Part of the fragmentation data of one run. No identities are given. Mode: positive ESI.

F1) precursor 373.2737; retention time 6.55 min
1. 105.071 14
2. 199.145 15
3. 201.162 14
4. 223.171 16
5. 225.175 15
6. 268.252 17
7. 353.741 15
8. 355.261 100
9. 356.262 39
10. 373.273 35

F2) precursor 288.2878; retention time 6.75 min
1. 95.087 12
2. 226.250 11
3. 227.121 9
4. 258.154 13
5. 270.285 72
6. 271.282 23
7. 276.130 9
8. 276.160 10
9. 285.177 11
10. 288.286 100

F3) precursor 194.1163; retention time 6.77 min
1. 95.083 9
2. 101.951 9
3. 116.963 7
4. 135.044 20
5. 135.114 7
6. 136.046 11
7. 149.013 9
8. 168.989 7
9. 188.953 9
10. 194.115 100

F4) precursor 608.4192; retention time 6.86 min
1. 163.146 12
2. 221.154 11
3. 357.278 59
4. 417.258 11
5. 431.247 30
6. 449.255 49
7. 467.270 22
8. 468.268 13
9. 599.915 16
10. 608.420 100

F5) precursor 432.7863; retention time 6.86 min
1. 119.083 35
2. 357.278 100
3. 358.278 25
4. 396.313 34
5. 412.266 40
6. 412.773 32
7. 413.233 45
8. 414.314 28
9. 421.277 74
10. 431.252 82

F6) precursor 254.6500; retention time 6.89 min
1. 150.065 20
2. 162.088 21
3. 178.093 20
4. 207.056 19
5. 225.131 100
6. 233.133 40
7. 234.134 98
8. 237.184 32
9. 245.249 21
10. 246.154 22

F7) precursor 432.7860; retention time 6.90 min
1. 357.280 74
2. 358.282 37
3. 403.266 29
4. 412.270 98
5. 413.237 44
6. 414.326 31
7. 415.220 28
8. 421.286 29
9. 422.287 30
10. 431.248 100

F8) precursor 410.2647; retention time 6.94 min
1. 147.116 15
2. 161.130 14
3. 215.174 24
4. 238.256 28
5. 255.829 15
6. 321.211 18
7. 357.277 100
8. 358.286 24
9. 408.257 17
10. 410.263 59

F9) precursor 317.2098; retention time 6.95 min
1. 139.144 14
2. 143.086 14
3. 149.060 15
4. 215.138 14
5. 245.229 16
6. 253.191 18
7. 263.229 17
8. 271.203 26
9. 285.855 13
10. 317.208 100

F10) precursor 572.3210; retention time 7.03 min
1. 140.069 14
2. 158.076 30
3. 176.092 33
4. 299.254 69
5. 300.258 21
6. 500.261 18
7. 518.287 69
8. 519.287 24
9. 536.291 16
10. 572.319 100

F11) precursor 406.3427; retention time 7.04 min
1. 264.004 3
2. 333.324 21
3. 334.329 11
4. 339.229 5
5. 360.344 6
6. 361.338 5
7. 362.346 4
8. 362.368 3
9. 404.139 3
10. 406.341 100

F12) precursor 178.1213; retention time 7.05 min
1. 91.050 12
2. 94.936 7
3. 119.050 26
4. 128.950 6
5. 134.012 8
6. 149.012 8
7. 155.028 9
8. 160.992 4
9. 178.119 100

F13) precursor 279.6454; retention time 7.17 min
1. 97.102 100
2. 108.088 50
3. 124.987 55
4. 166.055 59
5. 198.963 52
6. 214.112 61
7. 239.951 68
8. 240.098 73
9. 240.281 64
10. 249.121 93

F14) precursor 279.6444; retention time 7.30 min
1. 86.100 31
2. 166.944 46
3. 184.073 100
4. 219.208 36
5. 228.977 81
6. 238.124 37
7. 240.102 44
8. 243.107 36
9. 260.152 38
10. 271.141 33

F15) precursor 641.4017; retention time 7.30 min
1. 299.239 8
2. 313.274 19
3. 339.293 7
4. 352.666 8
5. 465.165 7
6. 479.345 9
7. 502.730 7
8. 517.837 7
9. 638.218 8
10. 641.404 100

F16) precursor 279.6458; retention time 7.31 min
1. 88.036 49
2. 104.104 69
3. 132.014 49
4. 136.930 94
5. 149.013 60
6. 184.074 100
7. 214.986 55
8. 224.102 69
9. 238.143 54
10. 247.142 91

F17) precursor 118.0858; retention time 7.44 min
1. 118.006 11
2. 118.086 100

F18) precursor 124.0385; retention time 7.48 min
1. 106.032 4
2. 124.040 100

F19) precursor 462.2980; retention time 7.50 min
1. 151.073 17
2. 151.133 12
3. 281.125 15
4. 290.287 27
5. 308.286 18
6. 309.299 11
7. 321.046 14
8. 444.282 16
9. 459.298 17
10. 462.293 100

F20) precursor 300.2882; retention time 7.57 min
1. 95.082 10
2. 121.100 11
3. 145.823 15
4. 241.178 14
5. 254.040 12
6. 264.259 11
7. 271.286 10
8. 278.150 10
9. 283.276 14
10. 300.287 100

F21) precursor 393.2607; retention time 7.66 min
1. 122.030 7
2. 124.052 6
3. 137.045 6
4. 137.130 6
5. 155.006 5
6. 217.200 6
7. 239.173 5
8. 328.193 6
9. 391.239 7
10. 393.261 100

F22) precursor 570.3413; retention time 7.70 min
1. 86.058 12
2. 122.059 46
3. 158.082 33
4. 176.092 31
5. 220.034 15
6. 276.061 12
7. 516.304 100
8. 517.314 32
9. 534.315 11
10. 570.337 81

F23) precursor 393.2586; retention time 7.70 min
1. 102.058 13
2. 123.118 17
3. 137.052 13
4. 183.051 13
5. 351.213 12
6. 356.231 12
7. 373.217 18
8. 375.163 13
9. 381.147 11
10. 393.261 100

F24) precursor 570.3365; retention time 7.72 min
1. 122.059 41
2. 158.081 67
3. 176.092 44
4. 202.026 15
5. 220.040 20
6. 438.301 15
7. 516.307 100
8. 517.307 17
9. 534.305 31
10. 570.344 97

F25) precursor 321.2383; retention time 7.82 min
1. 136.921 9
2. 149.021 12
3. 153.128 9
4. 184.060 10
5. 212.091 10
6. 240.010 9
7. 276.205 7
8. 289.179 9
9. 319.204 14
10. 321.236 100

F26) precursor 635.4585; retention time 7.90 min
1. 201.126 8
2. 319.189 18
3. 320.196 9
4. 337.202 50
5. 338.208 11
6. 340.387 6
7. 355.215 100
8. 356.216 23
9. 564.593 6
10. 635.453 69

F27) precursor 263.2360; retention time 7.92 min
1. 95.086 25
2. 112.030 11
3. 119.085 13
4. 137.139 13
5. 152.109 11
6. 160.033 11
7. 205.121 10
8. 229.129 10
9. 245.225 18
10. 263.234 100

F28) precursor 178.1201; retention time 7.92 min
1. 87.045 10
2. 91.052 9
3. 94.077 8
4. 95.085 14
5. 97.104 9
6. 98.993 9
7. 121.067 9
8. 135.112 10
9. 169.100 8
10. 178.123 100

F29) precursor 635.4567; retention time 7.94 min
1. 149.130 6
2. 261.093 7
3. 312.158 7
4. 319.195 18
5. 337.204 79
6. 338.211 8
7. 355.214 100
8. 356.220 22
9. 373.225 11
10. 635.460 56

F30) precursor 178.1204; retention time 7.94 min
1. 119.054 7
2. 121.100 7
3. 129.035 7
4. 136.045 6
5. 140.060 10
6. 149.021 10
7. 161.131 6
8. 165.036 11
9. 178.120 100

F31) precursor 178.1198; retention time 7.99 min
1. 119.047 14
2. 130.998 4
3. 131.052 9
4. 138.115 7
5. 150.014 7
6. 154.983 6
7. 155.931 6
8. 155.955 5
9. 167.022 10
10. 178.121 100

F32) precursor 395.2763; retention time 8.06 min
1. 163.148 13
2. 213.155 22
3. 256.068 14
4. 267.175 16
5. 285.267 15
6. 304.053 17
7. 341.161 14
8. 355.177 21
9. 370.094 14
10. 395.276 100

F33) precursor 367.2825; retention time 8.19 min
1. 89.057 6
2. 106.050 7
3. 165.162 6
4. 273.103 6
5. 334.215 6
6. 337.192 6
7. 350.298 6
8. 365.224 11
9. 365.265 78
10. 367.280 100

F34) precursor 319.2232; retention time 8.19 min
1. 98.983 11
2. 125.024 10
3. 149.044 9
4. 153.008 9
5. 252.275 12
6. 272.076 12
7. 277.278 10
8. 303.011 9
9. 317.186 15
10. 319.220 100

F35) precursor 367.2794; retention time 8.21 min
1. 84.044 13
2. 241.134 11
3. 282.101 18
4. 282.233 13
5. 307.257 14
6. 346.243 11
7. 348.143 13
8. 365.236 18
9. 365.266 29
10. 367.280 100

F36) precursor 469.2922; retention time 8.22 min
1. 98.983 15
2. 99.119 4
3. 155.009 100
4. 173.018 12
5. 229.044 31
6. 297.276 6
7. 305.909 4
8. 469.290 26

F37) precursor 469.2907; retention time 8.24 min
1. 97.101 7
2. 98.984 9
3. 155.009 90
4. 173.022 23
5. 229.045 100
6. 297.259 7
7. 297.280 9
8. 395.252 21
9. 466.305 9
10. 469.288 87

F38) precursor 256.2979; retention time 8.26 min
1. 143.085 12
2. 176.988 10
3. 185.045 9
4. 185.151 11
5. 194.985 8
6. 209.032 9
7. 223.040 10
8. 226.157 9
9. 237.220 9
10. 256.298 100

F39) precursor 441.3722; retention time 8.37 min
1. 121.107 18
2. 123.116 21
3. 137.129 17
4. 187.148 18
5. 203.178 31
6. 215.181 18
7. 229.197 48
8. 247.199 21
9. 423.357 61
10. 441.366 100

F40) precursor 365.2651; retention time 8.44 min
1. 161.958 2
2. 307.123 2
3. 317.112 2
4. 317.682 2
5. 345.278 4
6. 345.336 2
7. 346.714 2
8. 363.249 14
9. 363.339 3
10. 365.265 100

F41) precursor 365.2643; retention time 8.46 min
1. 103.096 6
2. 123.043 5
3. 191.027 5
4. 192.887 6
5. 262.118 5
6. 338.240 5
7. 345.318 5
8. 363.249 15
9. 363.344 5
10. 365.264 100

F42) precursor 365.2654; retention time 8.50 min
1. 135.114 5
2. 136.924 4
3. 208.950 6
4. 235.113 4
5. 337.209 5
6. 345.301 5
7. 349.271 6
8. 357.234 8
9. 363.245 21
10. 365.267 100

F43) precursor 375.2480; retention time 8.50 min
1. 93.074 12
2. 123.044 8
3. 163.016 8
4. 165.001 9
5. 205.113 9
6. 219.154 8
7. 329.276 8
8. 335.171 8
9. 373.670 8
10. 375.247 100

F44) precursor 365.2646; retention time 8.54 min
1. 112.029 9
2. 149.073 8
3. 260.144 6
4. 297.185 8
5. 337.296 6
6. 358.251 7
7. 363.196 8
8. 363.245 68
9. 363.343 6
10. 365.263 100

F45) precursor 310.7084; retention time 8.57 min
1. 97.993 17
2. 231.157 22
3. 240.162 46
4. 249.170 34
5. 292.262 26
6. 296.697 14
7. 299.202 100
8. 299.700 51
9. 300.209 15
10. 308.707 19

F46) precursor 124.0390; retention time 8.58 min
1. 80.052 7
2. 124.039 100

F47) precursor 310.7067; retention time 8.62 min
1. 97.991 24
2. 231.157 30
3. 240.161 79
4. 249.166 32
5. 287.699 16
6. 299.198 100
7. 299.702 40
8. 300.203 12
9. 308.200 34
10. 308.705 28

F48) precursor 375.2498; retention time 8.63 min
1. 155.012 10
2. 213.160 14
3. 233.154 10
4. 252.231 10
5. 265.191 12
6. 267.262 17
7. 285.233 9
8. 312.240 9
9. 354.731 17
10. 375.247 100

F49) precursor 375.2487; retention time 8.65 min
1. 117.064 12
2. 173.137 12
3. 306.154 8
4. 331.216 10
5. 332.214 10
6. 337.209 8
7. 346.201 10
8. 356.252 8
9. 359.341 8
10. 375.247 100

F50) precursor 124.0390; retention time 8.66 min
1. 123.052 7
2. 123.093 12
3. 123.943 4
4. 124.039 100
5. 124.087 46

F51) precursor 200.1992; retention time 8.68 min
1. 84.081 6
2. 130.968 6
3. 154.987 4
4. 158.006 7
5. 200.199 100

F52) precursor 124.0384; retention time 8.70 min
1. 106.029 7
2. 106.077 6
3. 117.959 8
4. 124.038 100

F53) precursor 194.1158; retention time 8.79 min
1. 135.042 70
2. 136.035 10
3. 152.946 13
4. 177.121 5
5. 191.071 10
6. 192.126 7
7. 194.116 100

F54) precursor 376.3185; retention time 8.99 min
1. 138.039 8
2. 237.183 7
3. 330.880 6
4. 338.097 6
5. 339.147 6
6. 345.107 9
7. 347.180 5
8. 359.105 5
9. 362.394 5
10. 376.318 100

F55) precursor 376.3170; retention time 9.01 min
1. 221.120 8
2. 241.056 7
3. 257.224 10
4. 307.839 7
5. 330.112 6
6. 337.201 6
7. 362.319 6
8. 374.259 12
9. 374.755 6
10. 376.316 100

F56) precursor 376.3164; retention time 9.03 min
1. 81.070 10
2. 131.002 12
3. 149.011 11
4. 206.128 14
5. 319.190 13
6. 337.202 28
7. 338.210 11
8. 374.257 100
9. 374.760 70
10. 376.318 42

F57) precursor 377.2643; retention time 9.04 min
1. 112.032 1
2. 131.000 2
3. 197.117 1
4. 207.132 1
5. 337.201 2
6. 338.202 2
7. 339.225 1
8. 374.757 8
9. 375.261 11
10. 377.265 100

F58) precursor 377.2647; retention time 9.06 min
1. 123.115 1
2. 131.000 1
3. 149.013 1
4. 337.206 2
5. 338.208 2
6. 374.761 8
7. 375.125 1
8. 375.264 7
9. 375.763 3
10. 377.265 100

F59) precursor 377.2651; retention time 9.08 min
1. 131.000 1
2. 149.017 1
3. 319.189 1
4. 320.192 1
5. 337.206 2
6. 338.205 1
7. 374.757 9
8. 375.258 10
9. 375.756 3
10. 377.264 100

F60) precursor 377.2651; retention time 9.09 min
1. 131.002 1
2. 149.009 1
3. 199.153 1
4. 331.193 1
5. 337.208 2
6. 338.206 1
7. 355.212 1
8. 374.759 12
9. 375.261 8
10. 377.265 100

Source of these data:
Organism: Mus musculus
Mass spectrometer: maXis
Preparation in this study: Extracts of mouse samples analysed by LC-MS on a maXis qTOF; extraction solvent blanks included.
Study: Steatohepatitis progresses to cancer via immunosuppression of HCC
